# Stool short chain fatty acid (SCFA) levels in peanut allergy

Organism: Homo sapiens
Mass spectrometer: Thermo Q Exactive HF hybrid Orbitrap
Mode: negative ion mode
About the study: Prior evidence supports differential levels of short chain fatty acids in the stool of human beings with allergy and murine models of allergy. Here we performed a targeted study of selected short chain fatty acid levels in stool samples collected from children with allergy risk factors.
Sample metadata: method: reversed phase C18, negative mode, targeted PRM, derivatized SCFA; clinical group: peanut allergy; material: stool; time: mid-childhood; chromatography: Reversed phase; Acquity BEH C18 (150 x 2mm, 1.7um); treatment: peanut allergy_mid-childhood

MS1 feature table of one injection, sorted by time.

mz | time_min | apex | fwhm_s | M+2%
294.915 | 4.96 | 6.3e3 | 2 | -
186.113 | 4.96 | 6.8e3 | 3 | -
181.015 | 4.97 | 1.2e4 | 9 | -
240.925 | 4.97 | 7.0e3 | 14 | -
433.837 | 4.97 | 6.4e3 | 5 | -
188.949 | 4.97 | 6.0e3 | 3 | -
271.902 | 4.97 | 5.5e3 | 3 | -
182.921 | 4.97 | 2.0e4 | 2 | -
423.843 | 4.97 | 8.1e3 | 7 | -
288.915 | 4.97 | 5.5e3 | 3 | -
196.946 | 4.98 | 8.2e3 | 5 | -
488.895 | 4.98 | 5.3e3 | 3 | -
481.877 | 4.98 | 5.6e3 | 6 | -
312.936 | 4.98 | 9.9e3 | 83 | -
354.896 | 4.98 | 6.9e3 | 4 | -
168.920 | 4.98 | 6.6e3 | 31 | -
216.937 | 4.98 | 5.8e3 | 11 | -
379.840 | 4.98 | 5.4e3 | 2 | -
285.927 | 4.98 | 5.2e3 | 3 | -
249.030 | 4.98 | 4.8e3 | 10 | -
270.056 | 4.99 | 1.0e4 | 4 | -
339.912 | 4.99 | 6.6e3 | 5 | -
220.913 | 4.99 | 5.1e3 | 7 | -
323.939 | 4.99 | 7.1e3 | 22 | -
154.946 | 4.99 | 6.8e3 | 13 | -
414.890 | 4.99 | 5.6e3 | 10 | -
192.932 | 4.99 | 5.5e3 | 3 | -
283.954 | 5.00 | 7.4e3 | 11 | -
244.888 | 5.00 | 6.9e3 | 28 | -
317.892 | 5.00 | 6.8e3 | 9 | -
162.982 | 5.00 | 5.7e3 | 3 | -
300.932 | 5.00 | 5.7e3 | 14 | -
230.766 | 5.00 | 5.5e3 | 2 | -
198.885 | 5.00 | 5.1e3 | 2 | -
199.899 | 5.00 | 1.8e4 | 2 | -
196.946 | 5.00 | 7.9e3 | 5 | -
400.910 | 5.00 | 6.9e3 | 10 | -
249.905 | 5.00 | 6.7e3 | 15 | -
391.889 | 5.00 | 5.6e3 | 5 | -
334.881 | 5.00 | 5.2e3 | 3 | -
320.891 | 5.00 | 5.0e3 | 8 | -
280.105 | 5.01 | 9.2e3 | 4 | -
169.086 | 5.01 | 6.1e3 | 7 | -
419.889 | 5.01 | 5.6e3 | 2 | -
312.927 | 5.01 | 4.7e3 | 2 | -
264.929 | 5.01 | 5.9e3 | 22 | -
160.915 | 5.01 | 5.4e3 | 6 | -
300.920 | 5.01 | 5.2e3 | 7 | -
488.895 | 5.02 | 5.5e3 | 7 | -
199.899 | 5.03 | 1.3e4 | 1 | -
289.095 | 5.03 | 6.4e3 | 2 | -
292.871 | 5.03 | 5.8e3 | 4 | -
228.964 | 5.03 | 6.0e3 | 4 | -
192.890 | 5.03 | 5.3e3 | 10 | -
385.868 | 5.03 | 4.7e3 | 1 | -
294.915 | 5.03 | 4.7e3 | 3 | -
290.874 | 5.04 | 7.1e3 | 5 | -
222.886 | 5.04 | 8.9e3 | 24 | -
169.050 | 5.04 | 7.1e3 | 27 | -
237.908 | 5.04 | 6.8e3 | 9 | -
237.956 | 5.04 | 6.1e3 | 7 | -
344.979 | 5.04 | 5.3e3 | 7 | -
303.938 | 5.04 | 4.8e3 | 2 | -
204.937 | 5.04 | 4.8e3 | 2 | -
180.929 | 5.05 | 1.2e4 | 8 | -
366.888 | 5.05 | 1.0e4 | 29 | -
303.932 | 5.05 | 5.9e3 | 4 | -
250.884 | 5.05 | 5.5e3 | 8 | -
290.972 | 5.05 | 5.1e3 | 8 | -
179.034 | 5.05 | 4.9e3 | 3 | -
360.105 | 5.05 | 1.6e4 | 5 | -
324.943 | 5.05 | 7.5e3 | 16 | -
242.875 | 5.05 | 7.1e3 | 8 | -
351.095 | 5.05 | 7.0e3 | 3 | -
475.861 | 5.05 | 6.8e3 | 2 | -
226.900 | 5.05 | 6.6e3 | 5 | -
189.016 | 5.05 | 6.0e3 | 2 | -
376.904 | 5.05 | 5.9e3 | 7 | -
274.961 | 5.05 | 5.5e3 | 5 | -
320.864 | 5.05 | 5.4e3 | 3 | -
207.976 | 5.05 | 5.4e3 | 13 | -
276.980 | 5.05 | 5.0e3 | 5 | -
333.895 | 5.06 | 7.2e3 | 6 | -
192.932 | 5.06 | 6.7e3 | 4 | -
390.892 | 5.06 | 5.8e3 | 4 | -
189.889 | 5.06 | 5.7e3 | 7 | -
255.822 | 5.06 | 4.9e3 | 4 | -
199.899 | 5.06 | 1.5e4 | 2 | -
354.896 | 5.06 | 7.3e3 | 8 | -
272.945 | 5.06 | 5.6e3 | 3 | -
182.921 | 5.07 | 2.6e4 | 10 | -
400.910 | 5.07 | 7.2e3 | 7 | -
300.920 | 5.07 | 6.4e3 | 3 | -
226.111 | 5.07 | 5.6e3 | 5 | -
215.926 | 5.07 | 5.5e3 | 6 | -
198.922 | 5.07 | 5.3e3 | 8 | -
256.937 | 5.07 | 5.2e3 | 3 | -
407.122 | 5.07 | 6.2e3 | 2 | -
265.928 | 5.07 | 5.7e3 | 6 | -
270.949 | 5.07 | 5.5e3 | 6 | -
